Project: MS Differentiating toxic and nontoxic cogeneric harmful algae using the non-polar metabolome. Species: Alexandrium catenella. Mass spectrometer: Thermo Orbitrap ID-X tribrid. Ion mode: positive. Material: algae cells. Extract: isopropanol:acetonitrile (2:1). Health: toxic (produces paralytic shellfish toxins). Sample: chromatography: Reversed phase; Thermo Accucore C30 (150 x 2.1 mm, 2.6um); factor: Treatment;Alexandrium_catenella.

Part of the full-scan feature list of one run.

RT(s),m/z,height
527,391.284,4.1e6
527,1168.948,2.7e6
527,492.405,2.7e6
527,1120.948,9.8e5
527,1095.935,6.0e5
527,1194.964,1.7e6
527,369.352,7.4e5
527,1173.903,6.9e5
528,1411.204,1.6e6
528,413.266,7.5e5
528,952.833,3.0e6
528,1170.962,1.0e6
528,1000.833,9.5e5
529,907.773,1.9e6
529,1862.619,5.9e5
530,900.802,1.7e6
530,1766.539,1.3e6
530,930.848,9.6e5
530,1573.387,8.2e5
530,949.744,7.2e5
530,1740.524,4.8e6
530,986.911,3.3e6
530,905.827,1.7e6
530,1267.079,7.9e5
530,1786.588,6.0e5
531,932.864,4.0e6
531,917.828,2.8e6
531,929.828,1.4e6
531,908.807,3.1e6
531,603.535,2.2e6
531,918.849,1.9e6
531,604.538,1.4e6
532,1768.578,8.9e5
532,859.773,6.6e5
532,890.817,7.7e5
533,173.448,1.9e6
533,1741.559,6.9e5
533,869.466,6.4e5
533,884.231,6.0e5
533,1714.509,4.6e6
533,882.791,2.9e6
533,1850.974,6.6e5
535,173.449,2.4e6
535,892.816,1.4e6
535,551.503,3.8e6
535,909.868,1.6e6
535,892.833,1.4e6
535,891.812,1.3e6
535,880.824,7.5e5
535,858.751,6.4e5
536,894.754,3.6e6
536,906.849,3.4e6
536,896.770,2.9e6
536,868.739,2.5e6
536,948.802,1.7e6
536,1241.063,1.4e6
536,893.836,1.3e6
536,968.771,1.2e6
536,886.691,6.1e5
536,894.848,4.4e6
536,1688.493,4.1e6
536,923.874,2.9e6
536,1662.478,9.9e5
536,549.488,7.6e5
536,962.853,7.0e5
537,908.864,2.2e6
537,936.838,1.4e6
537,827.781,9.7e5
537,1146.964,8.8e5
537,923.729,8.1e5
537,954.846,6.3e5
537,871.715,6.1e5
537,1052.864,6.1e5
537,1026.848,1.5e6
537,1120.948,1.4e6
537,829.726,1.2e6
537,1002.848,9.5e5
537,1122.955,9.1e5
537,897.730,7.1e5
539,1121.951,1.1e6
539,1068.916,6.5e5
539,1170.963,3.0e6
539,1175.919,7.9e5
539,931.773,7.4e5
539,1020.917,6.5e5
542,1161.882,2.5e6
542,1227.005,9.1e5
542,1241.021,7.2e5
542,1198.986,8.7e5
542,1201.935,7.1e5
543,1165.011,8.9e5
543,922.786,5.1e6
543,896.770,2.0e6
543,894.755,1.5e6
543,868.739,1.2e6
543,948.802,1.1e6
543,794.724,1.1e6
543,874.786,1.1e6
543,1002.849,9.4e5
543,918.849,8.2e5
543,846.755,7.8e5
543,1710.557,7.3e5
543,950.817,6.9e5
543,872.771,6.4e5
543,968.770,6.1e5
544,1099.888,1.6e6
544,1094.932,5.4e6
544,1196.979,2.3e6
544,1028.864,7.4e5
544,1179.026,6.5e5
545,928.833,3.2e6
546,983.804,3.6e6
546,1048.927,3.2e6
546,1062.942,2.5e6
546,864.802,1.9e6
546,907.773,1.3e6
546,986.911,1.1e6
546,1006.880,7.8e5
546,1072.948,1.5e6
546,972.896,1.4e6
546,1913.647,8.1e5
546,912.838,5.8e5
546,973.762,5.8e5
547,1036.927,5.2e6
547,1887.632,8.1e5
547,1020.917,8.0e5
548,808.776,4.5e6
548,1222.995,1.3e6
548,878.854,8.2e5
548,1046.932,7.3e5
548,981.869,6.9e5
548,813.731,6.7e5
548,922.786,1.5e6
548,823.758,6.4e5
548,896.770,6.2e5
548,1172.979,6.0e5
548,868.739,5.6e5
549,782.760,3.9e6
549,862.823,3.2e6
549,787.715,8.2e5
549,1096.948,4.2e6
549,1030.880,4.1e6
549,926.818,1.3e6
549,894.755,9.1e5
549,1174.994,8.3e5
549,932.901,7.3e5
549,1168.029,7.0e5
549,852.838,6.7e5
549,867.778,5.6e5
550,1148.979,3.1e6
550,1101.903,1.3e6
550,836.807,8.5e5
550,1181.042,5.7e5
551,1009.820,2.0e6
551,1074.943,1.1e6
551,1153.935,9.5e5
551,1225.007,9.5e5
551,1088.958,8.6e5
551,1167.026,7.4e5
553,1054.880,2.2e6
553,413.266,1.9e6
554,756.666,1.3e6
554,931.852,9.4e5
554,980.864,9.1e5
554,1249.011,5.9e5
555,909.788,3.5e6
555,954.848,1.6e6
555,932.864,1.2e6
556,922.786,8.3e5
556,849.774,5.9e5
556,907.845,2.3e6
556,1770.572,1.1e6
557,988.927,3.4e6
557,1098.963,1.1e6
557,1252.030,9.6e5
557,979.852,8.7e5
557,1201.010,8.5e5
557,960.896,7.5e5
557,892.832,6.9e5
557,1744.556,4.9e6
557,1269.094,1.3e6
557,928.833,9.2e5
557,899.746,5.8e5
558,934.880,4.5e6
558,920.864,1.7e6
558,579.535,1.7e6
558,910.822,1.6e6
558,919.844,1.1e6
558,605.550,9.1e5
558,578.522,9.1e5
558,951.760,8.9e5
558,1022.932,6.5e5
558,1713.585,2.6e6
558,577.519,1.1e6
558,1099.967,9.5e5
559,922.880,3.1e6
559,1080.895,2.5e6
559,1030.880,1.2e6
559,173.449,7.7e5
559,936.896,1.6e6
